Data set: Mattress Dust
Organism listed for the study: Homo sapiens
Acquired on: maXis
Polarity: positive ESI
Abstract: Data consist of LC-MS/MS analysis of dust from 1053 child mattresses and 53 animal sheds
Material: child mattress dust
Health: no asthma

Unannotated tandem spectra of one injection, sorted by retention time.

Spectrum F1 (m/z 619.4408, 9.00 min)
m/z          Intensity
=========================
619.442      1.000

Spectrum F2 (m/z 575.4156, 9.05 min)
m/z          Intensity
=========================
575.416      1.000

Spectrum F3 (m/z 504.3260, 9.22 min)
m/z          Intensity
=========================
504.326      1.000
439.201      0.021
421.193      0.070
377.219      0.021
359.249      0.021
333.189      0.043
177.111      0.060
144.075      0.034
133.085      0.029

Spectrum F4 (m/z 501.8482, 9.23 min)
m/z          Intensity
=========================
481.269      0.449
439.203      0.619
421.192      0.648
377.217      0.571
359.250      0.607
341.245      0.559
221.140      0.623
177.112      1.000
166.089      0.510
144.076      0.684

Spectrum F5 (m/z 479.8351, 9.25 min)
m/z          Intensity
=========================
333.188      0.459
181.004      0.279
177.111      1.000
166.091      0.336
162.989      0.435
160.974      0.374
144.076      0.481
133.087      0.686

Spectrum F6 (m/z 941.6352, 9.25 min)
m/z          Intensity
=========================
941.637      1.000
427.210      0.027

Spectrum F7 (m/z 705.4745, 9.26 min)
m/z          Intensity
=========================
705.473      1.000
703.472      0.045
184.075      0.045

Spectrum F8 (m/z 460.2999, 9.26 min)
m/z          Intensity
=========================
460.300      1.000
177.111      0.041
144.077      0.047
133.086      0.061

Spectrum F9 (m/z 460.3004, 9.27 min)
m/z          Intensity
=========================
460.300      1.000
457.793      0.050
457.288      0.035
437.238      0.036
419.221      0.029
289.159      0.052
177.112      0.053
144.077      0.056
133.085      0.035

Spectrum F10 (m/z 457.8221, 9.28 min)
m/z          Intensity
=========================
377.215      0.190
354.365      0.121
353.360      0.515
352.357      1.000
333.186      0.121
177.113      0.165
144.077      0.213
133.086      0.293

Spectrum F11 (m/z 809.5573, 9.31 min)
m/z          Intensity
=========================
809.559      1.000
807.543      0.013
471.233      0.017
184.072      0.010

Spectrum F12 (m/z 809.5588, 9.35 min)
m/z          Intensity
=========================
809.559      1.000
471.235      0.005

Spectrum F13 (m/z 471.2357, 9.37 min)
m/z          Intensity
=========================
471.235      1.000
142.938      0.216

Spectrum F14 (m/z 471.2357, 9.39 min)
m/z          Intensity
=========================
471.234      1.000
469.323      0.051
391.284      0.057
142.937      0.183

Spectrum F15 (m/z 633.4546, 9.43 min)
m/z          Intensity
=========================
633.455      1.000
631.436      0.008

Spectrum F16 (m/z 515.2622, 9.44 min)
m/z          Intensity
=========================
515.262      1.000
513.338      0.062
436.311      0.027
435.306      0.033
396.315      0.021
395.312      0.063
239.150      0.017
177.113      0.021
142.938      0.067
133.084      0.021

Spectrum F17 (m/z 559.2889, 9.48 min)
m/z          Intensity
=========================
559.288      1.000
479.331      0.041
440.341      0.037
439.341      0.087
142.939      0.060

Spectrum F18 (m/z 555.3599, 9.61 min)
m/z          Intensity
=========================
555.359      1.000
552.637      0.031
333.188      0.030
289.161      0.031
199.136      0.034
177.112      0.041
133.087      0.044

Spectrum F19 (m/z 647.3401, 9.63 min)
m/z          Intensity
=========================
647.341      1.000
645.422      0.005
567.383      0.007
529.397      0.007
528.388      0.010
527.391      0.042

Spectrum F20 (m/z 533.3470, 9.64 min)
m/z          Intensity
=========================
533.347      1.000
531.383      0.035
377.212      0.062
333.181      0.023
177.112      0.038
133.085      0.035

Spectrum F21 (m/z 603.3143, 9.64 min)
m/z          Intensity
=========================
603.314      1.000
601.385      0.033
484.364      0.026
483.362      0.067

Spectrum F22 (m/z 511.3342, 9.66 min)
m/z          Intensity
=========================
511.334      1.000
508.830      0.033
419.213      0.025
377.213      0.022
333.189      0.020
289.162      0.022
221.139      0.023
177.112      0.031
166.087      0.026
144.076      0.032
133.085      0.055

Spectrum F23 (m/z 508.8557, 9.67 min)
m/z          Intensity
=========================
377.213      0.717
333.188      1.000
289.160      0.591
221.137      0.388
210.115      0.500
188.104      0.496
177.112      0.909
144.075      0.623
133.086      0.797

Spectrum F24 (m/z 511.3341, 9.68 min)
m/z          Intensity
=========================
511.334      1.000
377.212      0.024
333.187      0.026
289.160      0.023
221.134      0.024
188.103      0.022
177.112      0.037
144.075      0.045
133.086      0.029

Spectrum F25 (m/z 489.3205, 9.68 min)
m/z          Intensity
=========================
489.321      1.000
487.362      0.024
487.315      0.015
486.812      0.028
481.262      0.022
438.280      0.019
419.224      0.016
377.212      0.031
334.191      0.018
333.189      0.030
289.158      0.015
287.149      0.015
283.261      0.028
177.110      0.030
144.076      0.037
133.086      0.050

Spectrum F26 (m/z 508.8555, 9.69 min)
m/z          Intensity
=========================
460.302      0.952
177.112      0.747
144.077      0.863
133.086      1.000

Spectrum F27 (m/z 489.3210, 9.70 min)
m/z          Intensity
=========================
489.321      1.000
487.358      0.025
486.817      0.018
486.311      0.024
481.257      0.016
333.189      0.035
177.112      0.020
166.090      0.031
144.079      0.024
133.086      0.048

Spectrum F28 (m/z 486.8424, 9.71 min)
m/z          Intensity
=========================
481.261      0.496
435.220      0.286
377.209      0.871
333.186      0.415
275.111      0.520
177.111      0.979
166.087      0.350
144.076      0.835
133.086      1.000
131.070      0.299

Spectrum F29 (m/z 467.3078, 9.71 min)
m/z          Intensity
=========================
467.306      1.000
464.296      0.023
437.247      0.034
377.214      0.025
333.187      0.029
177.114      0.039
144.077      0.031
133.084      0.045

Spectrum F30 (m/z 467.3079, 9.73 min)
m/z          Intensity
=========================
467.307      1.000
437.235      0.043
333.186      0.049
289.172      0.039
177.110      0.047
166.089      0.050
144.075      0.036
133.086      0.069
